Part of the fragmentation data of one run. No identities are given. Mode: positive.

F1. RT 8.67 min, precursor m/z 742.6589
strong (>30%): 250.255 262.253
medium (5-30%): 129.989 226.950 265.967 280.262 280.275 459.222 485.287 544.515

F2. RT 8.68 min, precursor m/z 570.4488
strong (>30%): 149.133 214.111 226.951 227.951 273.708 313.278 318.204 365.190 524.451 568.455

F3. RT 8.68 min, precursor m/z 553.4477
strong (>30%): 313.181
medium (5-30%): 263.197 312.172 314.184 315.176 551.470
weak (<5%): 551.635

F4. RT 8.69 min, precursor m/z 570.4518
strong (>30%): 109.971 158.964 191.103 193.123 203.171 226.952 259.122 265.959 291.201 568.596

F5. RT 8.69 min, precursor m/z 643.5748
strong (>30%): 233.079 640.437 641.489
medium (5-30%): 166.115 331.182 333.162 361.198 527.336 561.381 577.447

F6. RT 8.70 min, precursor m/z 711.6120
strong (>30%): 164.919 371.233 405.262 429.278 431.282 645.441 707.490 708.514 709.503 709.582

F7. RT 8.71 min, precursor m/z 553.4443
strong (>30%): 313.178
medium (5-30%): 177.056 184.888 298.337 314.183 323.087 369.223 551.360 551.429 551.632

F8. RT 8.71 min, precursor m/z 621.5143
strong (>30%): 619.451
medium (5-30%): 164.920 209.080 211.095 265.965 363.213 433.339 553.382 559.332 618.527

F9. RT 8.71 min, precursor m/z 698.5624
strong (>30%): 226.952 417.220 430.915 512.363 669.475 695.519 695.994 696.471 696.515 696.539

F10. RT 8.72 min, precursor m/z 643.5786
strong (>30%): 233.076 234.078 641.498
medium (5-30%): 235.081 333.166 345.257 389.229 459.300 543.438 640.487

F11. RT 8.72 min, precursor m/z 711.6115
strong (>30%): 429.278 643.433 644.428
medium (5-30%): 233.075 641.458 646.475 708.510 708.540 708.601 709.558

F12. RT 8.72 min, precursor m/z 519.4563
strong (>30%): 263.160
medium (5-30%): 142.923 172.098 202.980 254.821 263.051 264.165 287.182 517.462 519.452

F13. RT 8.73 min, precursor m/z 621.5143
strong (>30%): 211.092 619.452
medium (5-30%): 107.110 199.146 239.176 361.092 433.343 434.343 618.214 618.457

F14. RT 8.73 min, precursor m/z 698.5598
strong (>30%): 226.948 311.294 417.226 696.504 696.550
medium (5-30%): 158.963 631.499 695.496 695.982 696.590

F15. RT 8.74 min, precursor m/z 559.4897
strong (>30%): 275.162
medium (5-30%): 135.120 161.064 191.149 216.922 261.149 276.173 277.179 318.231 435.243

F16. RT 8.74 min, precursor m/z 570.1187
strong (>30%): 117.089 158.959 165.813 175.162 179.113 244.103 265.962 565.789 566.909 567.448

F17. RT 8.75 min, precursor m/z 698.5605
strong (>30%): 226.950 317.180 347.217 362.935 417.225 694.466 694.987 695.518 696.469 696.518

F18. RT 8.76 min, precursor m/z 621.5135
strong (>30%): 618.431 618.463 619.450 621.516
medium (5-30%): 101.103 207.047 362.248 433.342 577.414 608.803

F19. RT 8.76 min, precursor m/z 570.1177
strong (>30%): 158.963 226.951 265.970 543.958 568.450
medium (5-30%): 228.961 334.238 480.142 555.376 567.442

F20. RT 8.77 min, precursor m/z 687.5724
strong (>30%): 401.229 405.226 685.437 685.498
medium (5-30%): 115.111 173.148 174.161 603.403 683.969 685.001

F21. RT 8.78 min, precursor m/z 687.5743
strong (>30%): 401.224 402.232 403.238 683.966 684.465 684.473 684.979 685.433 685.499 685.994

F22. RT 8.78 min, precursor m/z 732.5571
strong (>30%): 698.485 698.985 699.492
medium (5-30%): 239.089 430.909 697.477 699.991 728.535 729.524 730.522

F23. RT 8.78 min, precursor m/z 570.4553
strong (>30%): 158.965 189.043 226.953 259.154 261.146 265.956 270.247 291.194 344.221 540.484

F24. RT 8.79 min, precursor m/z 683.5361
strong (>30%): 226.946 401.227 680.979 681.123 681.417 681.489 681.535
medium (5-30%): 337.096 659.463 680.332

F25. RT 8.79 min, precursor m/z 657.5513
strong (>30%): 226.953 267.128 371.186 377.224 401.231 402.236 403.239 654.492 655.463 655.529

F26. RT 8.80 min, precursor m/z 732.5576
strong (>30%): 698.484 698.986 699.489
medium (5-30%): 158.969 226.952 699.983 700.490 706.504 729.530 730.529

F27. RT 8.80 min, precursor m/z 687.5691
strong (>30%): 401.229 685.430 685.495
medium (5-30%): 185.138 231.197 403.241 683.455 683.962 684.474 685.988

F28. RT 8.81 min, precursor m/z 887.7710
strong (>30%): 158.963 226.952 233.115 378.245 575.324 631.417 632.418 821.537 883.686 885.612

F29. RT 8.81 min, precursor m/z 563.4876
strong (>30%): 158.967 226.952 249.152 265.155 283.166 357.141 369.265 449.293 560.444 561.444

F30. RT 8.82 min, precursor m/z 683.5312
strong (>30%): 226.952 231.192 271.918 305.240 401.230 402.232 403.239 617.417 681.481 681.525

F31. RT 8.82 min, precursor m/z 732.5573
strong (>30%): 698.485 698.987 699.486
medium (5-30%): 226.951 699.989 700.489 729.524 730.533
weak (<5%): 697.990

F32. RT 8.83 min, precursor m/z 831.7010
strong (>30%): 226.954 485.363 828.574 828.610 829.580 829.752 829.878
medium (5-30%): 351.044 540.892 614.433

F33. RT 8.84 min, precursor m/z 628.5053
strong (>30%): 144.110 240.809 312.229 343.185 345.216 377.206 387.252 625.413 625.461 626.406

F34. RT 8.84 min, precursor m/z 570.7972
strong (>30%): 164.920 223.071 226.957 289.161 303.146 315.200 335.202 485.353 567.352 568.449

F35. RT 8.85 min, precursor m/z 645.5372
strong (>30%): 164.921 233.081 333.171 361.244 365.163 389.231 436.295 622.778 643.458 643.522

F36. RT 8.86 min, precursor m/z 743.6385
strong (>30%): 226.953 304.978 362.928 401.940 430.912 699.481 708.508 740.029 741.519 743.648

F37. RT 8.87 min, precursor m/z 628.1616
strong (>30%): 228.955 317.173 340.359 374.247 558.507 569.372 586.328 624.469 625.471 626.455

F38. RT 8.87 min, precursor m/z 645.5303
strong (>30%): 159.117 233.077 305.221 317.168 333.167 359.206 391.253 642.453 643.444 643.481

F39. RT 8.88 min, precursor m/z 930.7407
strong (>30%): 226.950 927.644 927.699 928.693
medium (5-30%): 209.133 598.910 844.087 909.316 911.843 928.619

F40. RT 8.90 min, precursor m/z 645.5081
strong (>30%): 233.075 234.073 333.168 361.229 363.215 642.346 642.438 642.918 643.442 643.503

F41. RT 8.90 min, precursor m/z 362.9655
strong (>30%): 90.978 117.070 158.966 197.161 226.951 228.972 317.238 346.413 361.193 361.217

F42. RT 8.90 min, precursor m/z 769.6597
strong (>30%): 158.965 226.953 271.150 362.925 487.253 487.327 488.309 698.494 750.110 767.595

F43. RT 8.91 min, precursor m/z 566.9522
strong (>30%): 226.951
medium (5-30%): 149.016 150.922 287.183 314.192 356.354 411.366 563.420 565.326 565.402

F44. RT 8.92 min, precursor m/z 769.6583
strong (>30%): 158.961 216.925 226.949 417.236 432.237 485.284 487.330 698.494 766.555 767.596

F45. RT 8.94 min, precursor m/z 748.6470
strong (>30%): 226.953 251.092 545.365 693.344 709.376 709.446 710.398 745.546 746.511 746.552

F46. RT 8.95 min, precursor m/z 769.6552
strong (>30%): 226.951 766.558 767.534 767.580
medium (5-30%): 158.965 265.960 301.200 362.925 429.299 487.321

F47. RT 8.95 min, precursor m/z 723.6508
strong (>30%): 226.950 262.254 397.274 430.903 546.518 655.485 659.477 708.571 721.473 721.572

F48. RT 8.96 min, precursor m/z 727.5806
strong (>30%): 262.278 727.578
medium (5-30%): 546.580 698.548 723.644 724.641 724.906 725.240 725.562 725.601

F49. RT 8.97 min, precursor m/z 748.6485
strong (>30%): 744.600 744.637 745.606 746.604 748.640
medium (5-30%): 226.971 251.109 645.538 709.454 724.879

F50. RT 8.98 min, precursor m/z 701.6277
strong (>30%): 226.974 698.552 699.057 699.560 699.603
medium (5-30%): 129.999 158.981 264.153 417.267 419.287

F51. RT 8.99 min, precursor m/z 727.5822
strong (>30%): 727.579
medium (5-30%): 262.277 685.500 705.565 724.551 724.639 725.235 725.575 725.881
weak (<5%): 705.909

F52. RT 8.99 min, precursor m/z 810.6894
strong (>30%): 226.971 810.686
medium (5-30%): 193.219 265.988 401.986 529.355 645.553 649.135 807.690 808.628

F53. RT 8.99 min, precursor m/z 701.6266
strong (>30%): 158.978 226.972 698.554 699.056 699.606
medium (5-30%): 415.249 417.268 419.284 699.672 700.054

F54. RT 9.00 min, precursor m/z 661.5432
strong (>30%): 659.537 661.537
medium (5-30%): 173.150 225.100 226.976 353.021 549.395 550.388 658.546 658.620

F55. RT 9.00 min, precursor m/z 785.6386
strong (>30%): 226.972 243.963 626.627 783.629 783.672 784.097 785.635
medium (5-30%): 501.308 608.614 609.625

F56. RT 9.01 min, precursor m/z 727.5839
strong (>30%): 226.953 417.224 685.439 686.466 723.566 724.574 724.841 725.171 725.511 725.565

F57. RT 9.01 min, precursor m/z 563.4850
strong (>30%): 137.065 158.966 226.953 469.289 560.523 561.404
medium (5-30%): 159.971 203.906 219.174 479.415

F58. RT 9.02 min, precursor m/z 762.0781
strong (>30%): 226.953 727.509 728.004 728.504 759.547
medium (5-30%): 421.237 726.502 729.005 758.548 760.545

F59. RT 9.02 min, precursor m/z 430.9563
strong (>30%): 158.965 226.951
medium (5-30%): 210.103 292.961 312.296 344.233 361.206 362.958 365.133 429.334

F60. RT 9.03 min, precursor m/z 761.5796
strong (>30%): 727.510 728.010 728.511
medium (5-30%): 226.955 729.017 757.569 758.530 758.591 758.992 759.539

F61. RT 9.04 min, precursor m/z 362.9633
strong (>30%): 69.068 69.985 152.056 158.963 169.009 226.953 241.822 296.108 361.259 361.271

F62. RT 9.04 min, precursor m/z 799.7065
strong (>30%): 226.955 346.199 362.929 491.318 566.893 728.020 796.561 797.542 797.579 797.723

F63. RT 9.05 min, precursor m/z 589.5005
strong (>30%): 105.068 123.075 226.952 305.203 320.227 487.433 559.455 586.557 587.433 587.539

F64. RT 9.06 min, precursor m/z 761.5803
strong (>30%): 727.503 728.009
medium (5-30%): 216.924 226.947 728.512 741.147 757.556 758.575 759.065 759.549

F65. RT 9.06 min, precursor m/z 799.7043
strong (>30%): 158.964 487.296 515.277 519.282 660.454 728.012 797.061 797.573 797.617 797.854

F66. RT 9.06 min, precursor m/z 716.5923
strong (>30%): 214.154 226.945 231.189 713.486 713.544 713.985 714.540 715.022
medium (5-30%): 302.222 712.482

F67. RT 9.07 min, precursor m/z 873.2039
strong (>30%): 226.952 362.929 365.139 401.933 869.654 870.595 870.657 871.633 871.696
medium (5-30%): 430.910

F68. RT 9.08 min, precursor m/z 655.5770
strong (>30%): 119.999 129.988 226.949 265.969 343.225 345.201 399.216 590.407 653.473 653.512

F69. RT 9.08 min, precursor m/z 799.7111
strong (>30%): 226.953 485.278 506.378 641.924 728.015 730.499 732.539 796.556 796.612 797.523

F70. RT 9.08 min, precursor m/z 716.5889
strong (>30%): 173.152 226.943 265.960 429.283 659.474 712.498 712.996 713.497 713.554 714.542

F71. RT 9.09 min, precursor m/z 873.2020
strong (>30%): 226.948 401.941 430.909 559.506 614.389 869.668 870.573 870.646 871.599 871.644

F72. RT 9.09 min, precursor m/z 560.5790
strong (>30%): 218.909 250.184 265.959 270.984 285.991 551.913 558.360 558.395 558.895 559.032

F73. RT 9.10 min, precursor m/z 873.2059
strong (>30%): 158.960 226.955 362.927 469.929 559.513 869.666 870.597 870.655 871.607 871.673

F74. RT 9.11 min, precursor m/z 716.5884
strong (>30%): 115.111 173.155 214.151 713.480 713.551 714.551
medium (5-30%): 226.957 429.282 712.492 715.026

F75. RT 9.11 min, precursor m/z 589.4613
strong (>30%): 305.176 313.119 535.280 555.353 582.664 586.416 586.492 587.426 587.500 587.552

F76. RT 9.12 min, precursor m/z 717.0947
strong (>30%): 115.113 158.970 173.157 185.138 226.950 371.244 713.549 714.527 715.027 715.527

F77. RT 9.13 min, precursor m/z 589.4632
strong (>30%): 218.151 226.954 265.960 447.354 518.406 557.418 585.952 586.461 587.412 587.556

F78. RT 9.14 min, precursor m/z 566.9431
strong (>30%): 226.952 564.434
medium (5-30%): 141.153 158.967 265.957 362.927 365.134 430.923 563.425 565.432

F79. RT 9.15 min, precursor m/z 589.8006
strong (>30%): 226.951 276.173 305.244 474.299 521.421 570.055 583.772 587.434 587.500 587.542

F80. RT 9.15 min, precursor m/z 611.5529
strong (>30%): 95.087 331.227 337.120 543.049 580.409 590.078 609.413 609.459 609.524 609.681

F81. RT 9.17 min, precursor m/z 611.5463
strong (>30%): 129.993 133.104 151.975 203.072 267.154 301.145 589.396 589.746 590.073 609.479

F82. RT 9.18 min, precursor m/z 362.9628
strong (>30%): 90.123 129.989 145.035 158.962 226.949 295.051 360.232 361.197 361.238 361.284

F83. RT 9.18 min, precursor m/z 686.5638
strong (>30%): 401.228 402.232
medium (5-30%): 431.280 435.278 667.132 667.466 682.541 683.494 684.542 686.565

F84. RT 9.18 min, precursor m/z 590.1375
strong (>30%): 331.231 485.358 521.412 581.473 583.950 586.693 587.433 588.435 588.515 588.549

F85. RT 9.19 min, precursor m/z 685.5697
strong (>30%): 401.229
medium (5-30%): 309.970 377.227 399.209 402.235 403.237 617.473 645.101 681.529 682.546

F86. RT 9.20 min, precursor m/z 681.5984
strong (>30%): 401.231
medium (5-30%): 236.991 249.181 273.023 402.231 459.318 646.939 679.486 679.548 680.042

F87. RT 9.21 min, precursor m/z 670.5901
strong (>30%): 129.989 158.965 226.955 361.232 417.244 666.795 667.461
medium (5-30%): 430.923 585.050 668.554

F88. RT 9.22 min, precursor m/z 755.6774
strong (>30%): 158.963 226.952 292.178 445.246 473.294 498.339 649.917 719.478 734.485 753.512

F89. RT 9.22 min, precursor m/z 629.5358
strong (>30%): 317.173
medium (5-30%): 226.944 318.173 345.199 347.206 363.225 593.904 626.497 627.495 627.959

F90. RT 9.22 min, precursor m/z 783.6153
strong (>30%): 129.990 226.954 265.967 411.316 501.298 502.279 645.493 780.588 781.606 783.624

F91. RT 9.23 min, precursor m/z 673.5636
strong (>30%): 265.963 359.222 361.234 401.934 670.511 671.475 671.489 671.513 671.526
medium (5-30%): 670.444

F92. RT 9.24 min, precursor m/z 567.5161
strong (>30%): 158.963 223.096 226.953
medium (5-30%): 129.986 190.182 323.706 536.377 564.952 565.027 565.647

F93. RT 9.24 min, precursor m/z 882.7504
strong (>30%): 129.991 135.001 197.983 226.950 265.966 401.945 439.897 443.232 879.585 881.095

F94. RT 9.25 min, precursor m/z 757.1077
strong (>30%): 755.511 755.596
medium (5-30%): 158.962 226.949 362.929 365.135 420.880 727.500 753.455 754.573

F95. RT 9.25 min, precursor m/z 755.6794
strong (>30%): 158.962 226.953 265.959 365.133 401.939 430.919 752.514 752.554 753.552 754.027

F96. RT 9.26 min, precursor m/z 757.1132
strong (>30%): 755.539 755.560 755.605
medium (5-30%): 226.950 265.955 469.295 727.515 728.008 753.530 754.533

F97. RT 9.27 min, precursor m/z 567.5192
strong (>30%): 158.964 226.951
medium (5-30%): 140.078 161.019 173.029 277.180 282.277 362.929 529.348 565.408

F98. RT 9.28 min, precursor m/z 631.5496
strong (>30%): 226.952 629.098 629.471
medium (5-30%): 158.964 226.984 317.173 362.927 589.730 628.438 628.762

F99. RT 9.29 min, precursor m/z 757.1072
strong (>30%): 129.988 226.953 753.552 754.570 754.610 755.527 755.601
medium (5-30%): 265.971 721.006 754.049

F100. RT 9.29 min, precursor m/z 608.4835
strong (>30%): 142.931 226.955 255.211 365.266 431.339 475.359 479.300 605.484 606.421 606.481

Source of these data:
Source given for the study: LapTop
Acquired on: maXis
Study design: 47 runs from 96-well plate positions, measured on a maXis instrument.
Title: LapTop v2
